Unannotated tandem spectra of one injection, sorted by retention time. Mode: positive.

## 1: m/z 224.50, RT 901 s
(55.0531 86)
(73.0626 78)
(93.0687 90)
(95.0851 91)
(119.0470 82)
(121.0280 124)
(131.0832 84)
(145.1004 93)
(149.0216 999)
(150.0278 120)
(158.0256 89)
(159.0633 168)
(165.0553 108)
(173.0813 87)
(176.1395 94)
(177.0552 133)
(195.1183 167)
(204.0947 120)
(205.1579 291)
(206.1587 83)
(207.1639 89)
(209.1555 80)
(211.1673 80)
(214.0882 103)
(217.1080 131)
(219.1752 88)
(220.1832 118)
(222.1084 79)

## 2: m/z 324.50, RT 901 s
(69.0685 138)
(81.0683 140)
(85.0275 487)
(95.0843 148)
(112.8934 193)
(121.0995 114)
(135.1162 153)
(149.1310 124)
(171.1335 116)
(241.1988 120)
(259.2055 215)
(263.2269 126)
(277.2133 999)
(278.2161 181)
(279.1074 119)
(279.2293 199)
(280.2521 162)
(285.2034 320)
(293.2076 163)
(295.2224 286)
(306.1655 124)
(311.2093 210)
(312.3273 585)
(314.3375 550)
(315.3437 146)
(317.1193 115)
(318.2773 158)
(321.1480 142)

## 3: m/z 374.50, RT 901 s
(85.0281 115)
(105.0701 533)
(106.0728 71)
(121.0654 73)
(129.0560 81)
(149.0234 336)
(193.1223 126)
(194.1308 75)
(309.1950 71)
(323.2212 83)
(342.1957 91)
(351.1946 999)
(352.1999 252)
(353.1985 480)
(354.2433 174)
(355.0703 227)
(355.2163 120)
(356.2803 247)
(363.3074 75)
(365.1728 134)
(366.2053 100)
(367.1862 264)
(368.2782 600)
(369.2098 116)
(369.2787 210)
(370.2172 87)
(371.0959 175)
(371.2234 73)

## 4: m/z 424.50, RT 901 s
(105.0708 677)
(112.8958 325)
(114.8939 163)
(119.0848 470)
(121.0649 456)
(149.1337 171)
(185.1179 269)
(221.0827 172)
(267.1260 599)
(285.1344 365)
(323.1914 175)
(341.1975 365)
(387.1815 999)
(388.1846 216)
(404.2910 262)
(405.2802 195)
(407.1697 196)
(408.2841 232)
(409.1633 845)
(410.1713 338)
(411.1987 222)
(412.2102 197)
(415.2146 260)
(415.2504 223)
(416.2624 155)
(419.2274 267)
(421.2200 280)
(422.1593 155)

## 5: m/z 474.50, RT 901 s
(221.0863 79)
(297.2447 72)
(341.0182 297)
(342.0204 80)
(369.1250 86)
(413.3087 63)
(429.0883 177)
(430.0898 68)
(445.1203 241)
(446.1250 95)
(447.1210 85)
(451.1982 67)
(453.1667 539)
(454.1767 160)
(455.1790 119)
(455.2800 115)
(456.3596 72)
(457.2689 116)
(458.3497 999)
(459.3512 273)
(461.3047 93)
(462.1472 81)
(462.3179 83)
(463.2480 65)
(464.2841 86)
(467.2514 109)
(470.3360 65)
(471.2569 103)

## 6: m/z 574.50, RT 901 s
(303.1718 395)
(363.2826 339)
(381.3042 382)
(409.2927 304)
(464.2749 413)
(551.2209 789)
(552.3807 492)
(553.2568 548)
(553.3049 343)
(555.2426 311)
(556.2953 419)
(557.2521 355)
(557.3055 528)
(558.1183 365)
(558.2705 582)
(559.3354 291)
(561.2618 335)
(561.3228 334)
(562.3153 302)
(563.3563 325)
(563.4136 335)
(565.3339 551)
(567.1649 999)
(569.2051 348)
(569.2967 381)
(570.2955 305)
(571.2616 349)
(571.3200 480)

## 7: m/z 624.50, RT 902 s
(221.0844 193)
(299.1389 493)
(355.0684 718)
(356.0686 326)
(357.0688 172)
(359.2926 206)
(377.3004 232)
(441.1614 169)
(571.3447 168)
(601.3163 528)
(602.3230 164)
(604.3477 185)
(609.3748 169)
(610.1767 999)
(610.2652 170)
(611.1725 833)
(611.3074 200)
(612.1748 861)
(612.3264 244)
(613.3079 500)
(614.3000 248)
(615.3078 511)
(615.4379 244)
(616.3212 213)
(617.3514 370)
(617.4578 161)
(619.1783 235)
(621.3757 209)

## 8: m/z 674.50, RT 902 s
(341.0160 396)
(429.0891 480)
(435.1402 256)
(479.1205 269)
(480.1319 568)
(481.1405 766)
(482.1457 330)
(485.3371 299)
(651.3115 533)
(652.3417 488)
(655.3662 337)
(657.3395 419)
(659.3633 618)
(661.3178 268)
(661.3938 749)
(662.3187 280)
(663.3794 515)
(664.3967 362)
(665.3483 573)
(666.4127 257)
(667.3566 269)
(668.3219 259)
(669.2629 999)
(669.4076 304)
(670.2772 447)
(670.4495 294)
(671.3397 389)
(671.4130 283)

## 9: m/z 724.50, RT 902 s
(383.3271 369)
(409.1652 491)
(410.1573 320)
(425.1395 521)
(613.3973 494)
(675.3898 356)
(701.2141 405)
(701.3588 584)
(703.3594 684)
(703.5664 335)
(704.5811 390)
(705.4305 589)
(706.1884 333)
(707.4409 462)
(708.4236 883)
(709.3436 392)
(709.4208 518)
(710.3780 999)
(711.3390 535)
(711.4088 449)
(712.4175 520)
(713.3864 367)
(715.3495 886)
(717.3145 380)
(718.3456 745)
(719.3864 608)
(720.3360 354)
(721.3590 481)

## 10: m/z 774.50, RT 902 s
(120.0797 326)
(136.0740 232)
(409.1648 334)
(416.2129 236)
(750.4320 215)
(751.3470 238)
(751.4258 373)
(752.4263 226)
(753.4875 214)
(755.3549 498)
(756.4428 318)
(758.2120 693)
(759.2288 375)
(759.3768 227)
(760.2380 319)
(760.4676 227)
(761.3912 330)
(763.3709 420)
(764.3550 273)
(765.4333 537)
(768.4595 400)
(769.2628 262)
(769.4491 938)
(770.4573 252)
(770.5170 275)
(771.3469 251)
(771.4330 502)
(772.5345 999)

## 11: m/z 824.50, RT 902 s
(120.0789 468)
(416.2152 312)
(425.1361 492)
(426.1349 246)
(802.3745 287)
(803.4556 312)
(803.5692 288)
(804.3127 263)
(805.4088 266)
(805.6312 264)
(806.5704 312)
(807.3833 520)
(807.9885 288)
(808.4379 301)
(812.5156 583)
(813.4398 277)
(815.4083 255)
(816.5638 999)
(817.5700 694)
(818.5507 256)
(819.4418 316)
(820.3632 317)
(821.5171 317)
(822.4102 317)
(822.5013 305)

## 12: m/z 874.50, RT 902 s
(120.0779 498)
(136.0732 304)
(248.1229 284)
(398.2027 237)
(416.2131 632)
(676.4248 193)
(702.3416 248)
(827.4152 228)
(850.9967 203)
(851.4202 293)
(852.4973 231)
(854.5328 203)
(856.5463 321)
(857.5773 219)
(858.5651 205)
(860.5959 999)
(861.4518 399)
(861.5950 631)
(862.5889 199)
(863.1915 192)
(863.4413 240)
(866.5475 254)
(868.8385 206)
(869.5055 241)
(870.4770 214)
(871.3373 261)
(872.2633 241)
(872.8152 248)

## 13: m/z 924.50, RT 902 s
(120.0803 872)
(136.0763 409)
(248.1242 448)
(398.1995 388)
(416.2122 971)
(702.3455 710)
(901.5658 395)
(902.6110 351)
(904.6248 999)
(906.0829 319)
(907.5005 532)
(908.2506 275)
(909.8819 301)
(910.6357 319)
(911.2081 285)
(912.9651 345)
(913.3354 362)
(913.8965 335)
(915.0258 278)
(915.6713 284)
(916.4963 398)
(917.5096 338)
(918.6628 346)
(919.9580 330)
(921.3715 276)
(921.5109 679)
(921.9005 296)
(922.5085 304)

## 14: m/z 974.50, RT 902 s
(120.0816 463)
(136.0762 357)
(147.0757 320)
(248.1268 358)
(288.1566 274)
(398.2027 222)
(416.2146 999)
(556.2753 274)
(684.3367 263)
(702.3412 584)
(959.3929 300)
(962.2678 237)
(965.5289 566)
(965.7493 303)
(966.3577 291)
(966.5253 421)
(968.6597 248)
(969.5734 599)
(970.1385 356)
(970.5736 384)
(971.0168 368)
(971.1946 243)
(971.5746 330)
(972.0151 248)
(972.1458 233)
(972.4032 221)
(972.5912 276)
(972.9435 319)

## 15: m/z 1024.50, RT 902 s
(120.0799 343)
(136.0760 298)
(147.0761 227)
(248.1246 321)
(288.1559 284)
(398.2038 282)
(416.2127 999)
(417.2186 266)
(645.3317 250)
(702.3405 515)
(703.3445 253)
(740.2936 252)
(799.4143 228)
(815.4262 273)
(944.4733 220)
(1000.6086 188)
(1003.5883 208)
(1009.6035 185)
(1010.5723 185)
(1011.5851 232)
(1013.2466 189)
(1013.6161 200)
(1014.9069 190)
(1016.0867 171)
(1016.6374 243)
(1017.0402 167)
(1022.5063 258)

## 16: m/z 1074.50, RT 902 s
(248.1237 335)
(288.1538 357)
(398.2081 194)
(416.2115 999)
(417.2154 232)
(684.3117 205)
(702.3314 687)
(703.3369 195)
(1043.5322 341)
(1055.5190 204)
(1057.6493 205)
(1058.6211 278)
(1063.0688 240)
(1064.5054 195)
(1065.5375 210)
(1067.8663 199)

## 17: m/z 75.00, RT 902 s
(51.0196 55)
(53.0028 292)
(53.0360 94)
(58.0274 79)
(59.0473 999)
(60.0810 61)
(65.0363 94)
(69.0426 118)
(70.0631 43)

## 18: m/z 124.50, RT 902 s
(55.0547 107)
(58.0294 93)
(58.0660 829)
(59.0490 532)
(59.0737 291)
(61.0315 129)
(62.9280 84)
(65.0383 341)
(69.0697 98)
(70.0657 132)
(72.0825 90)
(73.0647 373)
(77.0400 86)
(79.0530 199)
(84.9627 109)
(91.0542 277)
(100.0780 85)
(106.0641 101)
(108.0811 184)
(111.0866 82)
(115.0542 105)
(116.0828 86)
(118.0868 999)
(119.0888 252)
(120.0835 109)
(121.0297 166)
(121.0687 166)
(122.0971 182)

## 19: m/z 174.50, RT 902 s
(55.0555 132)
(57.0693 140)
(65.0387 191)
(77.0391 230)
(79.0531 178)
(84.9577 136)
(89.0603 112)
(91.0529 141)
(93.0636 288)
(95.0865 148)
(105.0699 160)
(107.0480 136)
(121.0273 242)
(123.1170 122)
(131.0905 150)
(135.0463 270)
(135.1048 196)
(137.0642 147)
(143.0730 136)
(149.0237 999)
(150.0249 126)
(158.1546 691)
(159.0831 149)
(163.0381 183)
(164.1111 140)
(165.1479 118)
(167.0894 130)
(172.1703 138)

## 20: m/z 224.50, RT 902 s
(55.0532 139)
(77.0369 126)
(91.0539 126)
(93.0678 118)
(119.0828 110)
(121.0625 114)
(128.0598 114)
(129.0675 125)
(133.1008 141)
(140.9977 109)
(143.0838 117)
(149.0217 999)
(158.0256 166)
(159.0643 166)
(161.0945 151)
(165.0529 212)
(173.0773 136)
(175.1452 109)
(177.0556 284)
(177.1261 175)
(203.1417 183)
(205.1582 634)
(206.1607 141)
(207.1553 163)
(211.1723 120)
(214.0897 116)
(219.1693 145)
(221.1842 137)

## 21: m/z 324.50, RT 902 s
(85.0268 387)
(95.0832 162)
(112.8937 196)
(121.0995 146)
(131.0807 130)
(133.0975 176)
(135.1145 131)
(151.1064 139)
(175.1091 120)
(183.1729 124)
(249.1886 130)
(259.2080 140)
(267.1951 121)
(277.2144 999)
(278.2142 136)
(279.2287 237)
(285.2036 239)
(289.1861 147)
(293.2076 160)
(295.2254 292)
(300.3217 251)
(311.1985 315)
(312.3235 757)
(313.2416 151)
(313.3297 235)
(314.3439 379)
(318.2818 124)
(320.2948 175)

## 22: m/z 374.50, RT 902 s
(85.0286 108)
(105.0703 424)
(121.0662 85)
(129.0577 96)
(135.0819 102)
(149.0242 352)
(193.1241 83)
(295.2161 71)
(335.2362 104)
(351.1943 999)
(352.1920 240)
(353.2055 312)
(354.2414 197)
(355.0735 114)
(355.1643 67)
(356.2793 189)
(357.2954 76)
(358.2336 112)
(362.2232 83)
(365.1751 141)
(367.1886 162)
(367.3351 96)
(368.1935 122)
(368.2787 613)
(369.1947 128)
(369.2802 153)
(371.2161 103)
(371.2685 99)

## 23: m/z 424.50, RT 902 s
(105.0704 272)
(112.8957 98)
(119.0858 249)
(121.0652 157)
(147.0677 94)
(185.1189 123)
(267.1232 276)
(285.1340 89)
(305.2162 121)
(341.1960 144)
(387.1815 412)
(402.2677 89)
(404.2869 171)
(405.1947 115)
(405.2645 92)
(407.1955 109)
(409.1631 999)
(410.1768 397)
(411.1760 119)
(411.2206 133)
(412.2269 116)
(413.2002 105)
(415.2254 240)
(416.2155 136)
(418.2836 100)
(419.2382 162)
(421.2408 114)
(422.2692 120)

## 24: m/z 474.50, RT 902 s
(147.0648 75)
(221.0853 66)
(295.1049 61)
(297.2452 70)
(341.0187 142)
(343.0178 67)
(429.0923 127)
(430.0960 77)
(445.1161 185)
(446.1198 75)
(453.1699 480)
(453.3516 61)
(454.1683 117)
(455.2084 77)
(455.2810 71)
(457.2312 92)
(458.3497 999)
(459.1859 82)
(459.3505 330)
(460.3568 62)
(461.2976 98)
(462.3134 76)
(463.2904 123)
(464.2903 77)
(465.3134 70)
(467.2621 66)
(469.2714 87)
(471.2738 67)

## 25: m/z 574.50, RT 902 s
(323.2554 363)
(464.2812 467)
(537.1908 333)
(551.2072 718)
(553.2753 831)
(554.2925 439)
(555.2576 732)
(555.3472 938)
(556.3359 464)
(557.2825 637)
(559.3032 589)
(559.3631 343)
(561.2152 442)
(561.3340 478)
(562.3224 415)
(563.2224 331)
(563.2780 344)
(563.3621 886)
(564.3214 516)
(567.1703 766)
(568.1686 344)
(569.1925 999)
(569.2928 594)
(570.2934 358)
(571.2631 359)
(571.3113 669)
(572.2770 422)

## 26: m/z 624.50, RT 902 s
(221.0857 203)
(281.0501 165)
(299.1392 520)
(355.0692 643)
(356.0723 236)
(357.0656 145)
(377.3024 170)
(413.3296 174)
(441.1678 144)
(443.1776 192)
(587.3634 152)
(601.3177 335)
(603.2708 271)
(607.3543 246)
(608.3735 224)
(609.2896 155)
(610.1863 999)
(611.1807 743)
(612.1860 364)
(613.1953 305)
(613.3159 563)
(614.3144 256)
(615.3135 330)
(616.3218 178)
(617.3527 336)
(619.4902 140)
(621.3727 191)
(622.3700 170)

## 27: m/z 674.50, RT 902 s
(351.2079 369)
(355.0656 394)
(429.0890 749)
(430.0936 422)
(435.1293 396)
(480.1289 892)
(481.1354 999)
(482.1506 376)
(485.3515 378)
(651.3144 599)
(652.2892 519)
(652.3853 435)
(654.4328 570)
(655.3244 584)
(657.2895 454)
(657.3652 619)
(657.4521 454)
(660.4822 356)
(661.3420 539)
(661.3873 604)
(662.3009 361)
(662.4228 425)
(663.2654 685)
(665.2872 457)
(666.3880 473)
(667.3560 441)
(669.3654 410)
(672.3178 642)

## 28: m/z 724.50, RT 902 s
(184.0723 346)
(409.1607 506)
(425.1397 450)
(595.3950 236)
(633.3428 405)
(701.4169 288)
(702.3347 407)
(704.3865 298)
(705.4166 999)
(706.3516 429)
(706.4230 300)
(707.4111 343)
(708.4110 569)
(709.4225 429)
(710.3677 647)
(710.4490 247)
(711.3620 226)
(711.4682 236)
(712.4476 258)
(713.3265 280)
(713.3717 237)
(715.3287 249)
(717.2107 227)
(717.3499 518)
(719.3386 357)
(720.3940 411)
(721.3972 249)
(722.4221 270)

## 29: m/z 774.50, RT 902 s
(120.0790 435)
(323.2597 335)
(409.1570 358)
(416.2121 313)
(425.1327 336)
(750.4492 435)
(751.2814 319)
(751.4471 307)
(752.4197 461)
(753.3624 589)
(754.4014 384)
(755.4127 307)
(757.5485 282)
(758.2326 449)
(759.3892 281)
(760.2296 335)
(761.3915 347)
(763.3537 734)
(764.3990 412)
(767.5530 284)
(768.4827 440)
(769.3385 335)
(769.4749 411)
(770.4337 298)
(770.5219 283)
(771.3546 336)
(772.5306 999)
(772.7115 309)

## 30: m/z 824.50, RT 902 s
(120.0810 466)
(136.0744 280)
(159.0943 240)
(323.2583 260)
(416.2173 286)
(417.2203 240)
(425.1331 999)
(567.2327 251)
(684.3441 256)
(699.3516 241)
(702.3318 261)
(801.3997 343)
(805.4257 289)
(806.3555 278)
(807.3895 258)
(808.4540 333)
(810.5641 410)
(811.3633 346)
(812.5411 465)
(813.5149 238)
(816.5546 985)
(817.4033 359)
(817.5656 837)
(818.5328 402)
(819.5447 239)
(820.3268 303)
(820.4504 314)
(821.4424 336)

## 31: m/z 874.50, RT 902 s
(120.0811 907)
(136.0762 541)
(248.1243 318)
(398.2056 363)
(416.2164 768)
(578.5344 342)
(702.3486 513)
(833.4843 317)
(851.4167 530)
(852.8517 563)
(854.4070 555)
(855.4371 392)
(855.5323 359)
(855.7657 344)
(856.5657 891)
(857.5743 497)
(859.0674 437)
(860.5891 999)
(861.2092 452)
(861.6099 557)
(862.5879 370)
(865.4276 452)
(866.5897 336)
(866.8052 396)
(867.4237 337)
(867.7646 385)
(869.4750 349)

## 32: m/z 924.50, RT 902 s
(120.0811 583)
(136.0758 430)
(248.1243 326)
(398.2000 259)
(416.2149 999)
(702.3423 344)
(740.3152 313)
(741.2948 267)
(879.7712 259)
(900.5837 411)
(904.6212 603)
(905.6245 353)
(907.9867 286)
(909.4653 295)
(912.6176 331)
(913.0057 324)
(915.3140 296)
(915.8218 281)
(916.2431 280)
(916.7475 346)
(918.0280 274)
(919.4618 474)
(920.0490 347)
(920.6687 340)
(921.3928 266)
(921.5247 520)
(922.1157 275)
(922.4724 394)

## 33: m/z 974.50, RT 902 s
(86.0958 179)
(120.0785 545)
(130.0513 173)
(136.0744 269)
(147.0748 280)
(248.1234 390)
(288.1551 275)
(398.2030 237)
(416.2135 999)
(417.2155 272)
(574.2805 189)
(684.3431 198)
(702.3408 676)
(703.3485 228)
(959.9494 243)
(961.2877 165)
(961.7326 165)
(963.5220 221)
(965.5573 430)
(966.2646 203)
(966.5441 300)
(967.9520 276)
(969.3746 240)
(969.5723 501)
(970.5743 505)
(970.8671 375)
(972.1859 231)
(972.5818 185)

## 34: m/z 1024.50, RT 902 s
(120.0787 336)
(136.0716 180)
(147.0746 252)
(248.1195 282)
(288.1555 290)
(398.2008 203)
(416.2123 999)
(544.2766 179)
(556.2680 240)
(684.3270 179)
(702.3345 435)
(703.3396 246)
(815.4186 240)
(1006.5711 184)
(1006.8660 211)
(1007.4639 192)
(1009.5803 175)
(1010.5532 253)
(1010.9308 194)
(1013.5922 180)
(1015.5986 194)
(1016.9377 162)
(1019.5992 185)
(1019.7377 176)
(1020.9519 185)
(1021.6317 180)
(1022.8706 181)

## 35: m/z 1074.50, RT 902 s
(120.0805 198)
(147.0757 208)
(248.1249 334)
(288.1577 337)
(416.2144 999)
(417.2179 257)
(556.2696 216)
(702.3384 478)
(703.3416 183)
(816.4277 276)
(1053.5677 274)
(1054.5127 213)
(1058.6063 214)
(1059.5609 219)
(1060.0582 252)
(1068.2990 197)

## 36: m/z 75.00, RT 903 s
(53.0026 144)
(53.0386 41)
(55.0523 42)
(56.0498 68)
(58.0289 44)
(59.0497 999)
(60.0521 132)
(60.0824 49)
(61.0381 99)
(69.0459 258)
(70.0660 53)
(72.0800 108)

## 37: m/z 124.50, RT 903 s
(55.0544 51)
(57.0572 83)
(58.0657 617)
(59.0500 360)
(59.0723 178)
(60.0478 107)
(65.0392 135)
(67.0560 71)
(69.0366 48)
(70.0667 68)
(72.0807 108)
(73.0654 380)
(77.0386 142)
(78.0401 71)
(79.0544 113)
(81.0705 171)
(84.0795 52)
(84.9573 69)
(91.0551 110)
(93.0584 178)
(95.0510 45)
(106.0694 101)
(108.0748 108)
(109.0085 78)
(118.0854 999)
(119.0852 58)
(121.0302 165)
(122.0930 140)

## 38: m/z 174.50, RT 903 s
(73.0642 199)
(79.0552 200)
(81.0652 158)
(91.0544 215)
(102.0933 142)
(105.0679 321)
(117.0890 153)
(120.0796 170)
(121.0261 240)
(121.0829 178)
(125.9888 159)
(127.0435 158)
(128.0585 318)
(130.0625 240)
(133.0634 260)
(135.0439 556)
(149.0222 999)
(152.1420 139)
(153.0927 305)
(154.0614 297)
(156.0837 177)
(157.0873 247)
(158.0984 230)
(158.1509 749)
(160.0973 151)
(163.0416 143)
(167.0876 163)
(171.0935 220)

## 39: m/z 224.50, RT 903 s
(69.0679 105)
(77.0380 156)
(93.0682 112)
(95.0833 121)
(119.0836 107)
(121.0260 111)
(129.0663 154)
(133.1013 126)
(140.9982 123)
(145.0944 107)
(149.0217 999)
(150.0265 120)
(158.0263 159)
(159.0659 203)
(163.1420 110)
(165.0555 141)
(173.0792 125)
(175.1476 191)
(177.0540 210)
(177.1272 162)
(193.1555 120)
(205.1560 649)
(206.1580 232)
(207.1631 120)
(209.1531 137)
(217.1049 178)
(219.1709 132)
(220.1779 218)

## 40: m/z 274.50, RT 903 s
(121.0260 40)
(149.0210 999)
(150.0249 119)
(205.0832 67)
(209.1157 59)
(256.2969 129)

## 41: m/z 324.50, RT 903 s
(81.0686 170)
(85.0282 410)
(112.8964 197)
(133.0988 151)
(135.1166 159)
(147.1174 159)
(149.1324 132)
(157.0993 264)
(209.1155 214)
(267.1915 158)
(275.2023 188)
(277.2167 999)
(278.2213 259)
(279.2328 304)
(283.1905 134)
(285.2042 168)
(287.2100 149)
(295.2270 435)
(300.2256 225)
(311.2193 241)
(312.3236 744)
(313.3217 141)
(314.2756 137)
(314.3406 523)
(317.1186 137)
(318.2787 152)
(320.2906 158)
(321.1809 132)

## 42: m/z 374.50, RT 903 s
(85.0280 94)
(105.0712 618)
(106.0730 88)
(121.0661 88)
(133.0921 91)
(149.0243 243)
(193.1220 84)
(267.0035 83)
(277.2089 84)
(335.2305 103)
(351.1952 999)
(352.1991 376)
(353.2034 534)
(354.2308 175)
(355.0717 87)
(355.2458 102)
(356.2836 178)
(358.2288 91)
(358.2959 100)
(363.2476 98)
(365.1724 202)
(367.1918 268)
(368.2797 672)
(369.2080 117)
(369.2870 116)
(371.1060 89)
(371.2378 138)
(372.2475 90)

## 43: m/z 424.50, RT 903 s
(105.0678 352)
(112.8942 94)
(119.0830 193)
(121.0622 238)
(147.0640 90)
(185.1157 97)
(267.1229 312)
(285.1307 138)
(341.1943 149)
(361.2363 79)
(387.1753 658)
(388.1803 243)
(403.1983 110)
(404.2793 131)
(405.2054 107)
(405.2906 112)
(407.2152 168)
(409.1622 999)
(409.2939 115)
(410.1685 320)
(411.1622 79)
(411.2126 174)
(414.2887 127)
(415.2076 172)
(416.2243 77)
(419.2364 181)
(420.2356 77)
(421.2230 144)

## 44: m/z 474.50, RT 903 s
(73.0447 78)
(221.0857 110)
(279.2306 88)
(281.0502 100)
(341.0178 245)
(342.0135 94)
(343.0140 87)
(369.1178 72)
(429.0854 188)
(430.0881 84)
(445.1166 364)
(446.1237 117)
(447.1126 92)
(451.1821 74)
(453.1678 534)
(454.1731 116)
(455.1719 92)
(455.2421 85)
(457.2626 72)
(458.3450 999)
(459.1750 73)
(459.3492 354)
(460.1875 81)
(462.1538 85)
(462.2907 77)
(467.2363 80)
(469.2605 135)
(471.2870 96)

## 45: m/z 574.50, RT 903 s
(464.2862 526)
(503.1879 381)
(533.2166 335)
(542.3708 364)
(551.2635 447)
(551.3254 355)
(552.3959 434)
(553.2720 412)
(555.1228 527)
(555.2667 552)
(557.2715 414)
(557.3160 322)
(559.2105 334)
(559.3063 484)
(559.3654 357)
(561.3263 392)
(562.3025 414)
(563.3801 533)
(564.3624 567)
(565.2981 568)
(565.3942 370)
(567.1661 999)
(568.1620 430)
(569.2112 535)
(569.3037 557)
(571.0933 325)
(571.2900 571)
(571.3340 444)

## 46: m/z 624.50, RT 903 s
(221.0850 206)
(281.0515 170)
(299.1417 425)
(313.1552 173)
(341.1404 151)
(355.0685 677)
(356.0688 154)
(359.2927 188)
(377.3086 214)
(601.1859 217)
(601.3229 409)
(602.1620 165)
(602.3092 170)
(603.3375 253)
(607.2944 179)
(610.1782 999)
(611.1870 766)
(611.3135 158)
(611.3520 171)
(612.1827 359)
(613.1940 228)
(613.2870 282)
(614.3314 238)
(615.3126 454)
(617.3660 260)
(619.1632 150)
(619.2919 208)
(621.3720 216)

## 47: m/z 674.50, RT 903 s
(355.0641 296)
(429.0844 497)
(435.1334 308)
(480.1244 504)
(481.1335 999)
(482.1401 304)
(647.3517 351)
(651.3560 518)
(653.3221 308)
(655.2030 423)
(655.3742 366)
(657.3364 745)
(658.1772 366)
(658.3372 368)
(659.3656 355)
(660.3687 425)
(661.3472 488)
(661.3940 545)
(662.3932 452)
(663.3917 618)
(664.1720 357)
(665.3558 571)
(668.3195 356)
(669.2642 523)
(669.3260 394)
(670.2813 392)
(671.3370 585)
(672.2308 322)

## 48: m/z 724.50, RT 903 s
(184.0722 430)
(409.1612 617)
(425.1276 720)
(661.3680 350)
(694.4806 386)
(701.3627 607)
(702.3554 477)
(703.3865 942)
(703.5667 404)
(704.4188 506)
(704.5618 376)
(705.3369 638)
(705.4291 999)
(706.4195 579)
(707.3884 653)
(708.4234 755)
(709.4064 508)
(710.3879 888)
(711.3533 465)
(713.3379 773)
(714.3337 552)
(715.3180 350)
(715.3758 644)
(717.3234 585)
(718.3404 493)
(719.3765 584)
(720.3440 366)
(722.4350 468)

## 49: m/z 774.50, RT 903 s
(409.1630 264)
(425.1337 355)
(685.3593 291)
(750.4369 256)
(751.3402 338)
(751.4332 287)
(752.4505 564)
(755.3043 236)
(755.3932 298)
(755.4686 257)
(756.3928 246)
(757.3551 380)
(757.5593 267)
(758.2115 711)
(759.4056 287)
(760.2111 517)
(761.3817 371)
(762.4252 391)
(762.8979 267)
(764.4089 228)
(765.3597 238)
(767.4575 310)
(768.3414 301)
(769.4702 342)
(770.5263 291)
(771.3625 384)
(772.4428 281)
(772.5403 999)

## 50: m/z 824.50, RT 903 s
(120.0814 301)
(323.2571 274)
(425.1363 938)
(426.1400 260)
(585.3223 214)
(767.1578 185)
(785.5230 310)
(795.4944 251)
(797.4101 187)
(797.9087 270)
(803.2892 252)
(806.6710 252)
(807.3955 264)
(808.6675 272)
(809.4167 295)
(812.4644 202)
(812.5375 200)
(813.5166 201)
(814.5576 296)
(816.5738 999)
(817.5637 466)
(818.4658 530)
(820.3906 244)
(821.5579 253)
(822.1728 211)

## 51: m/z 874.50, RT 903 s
(120.0805 309)
(136.0758 307)
(159.0924 182)
(248.1241 209)
(416.2128 464)
(726.4327 180)
(851.4370 263)
(853.1232 203)
(853.2261 269)
(853.4506 243)
(854.4830 224)
(856.6074 257)
(856.9779 191)
(857.5223 184)
(858.7825 184)
(859.3465 290)
(860.4256 318)
(860.5899 999)
(861.5007 224)
(861.5964 430)
(862.6044 218)
(865.4529 322)
(865.9316 290)
(866.4730 198)
(867.4352 232)
(867.5800 238)
(869.4481 185)
(872.7923 198)

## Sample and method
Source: Homo sapiens
MS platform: TripleTOF 5600+
Method: SWATH positive mode
Clinical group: NASH with hepatocellular carcinoma
Material: serum
Title: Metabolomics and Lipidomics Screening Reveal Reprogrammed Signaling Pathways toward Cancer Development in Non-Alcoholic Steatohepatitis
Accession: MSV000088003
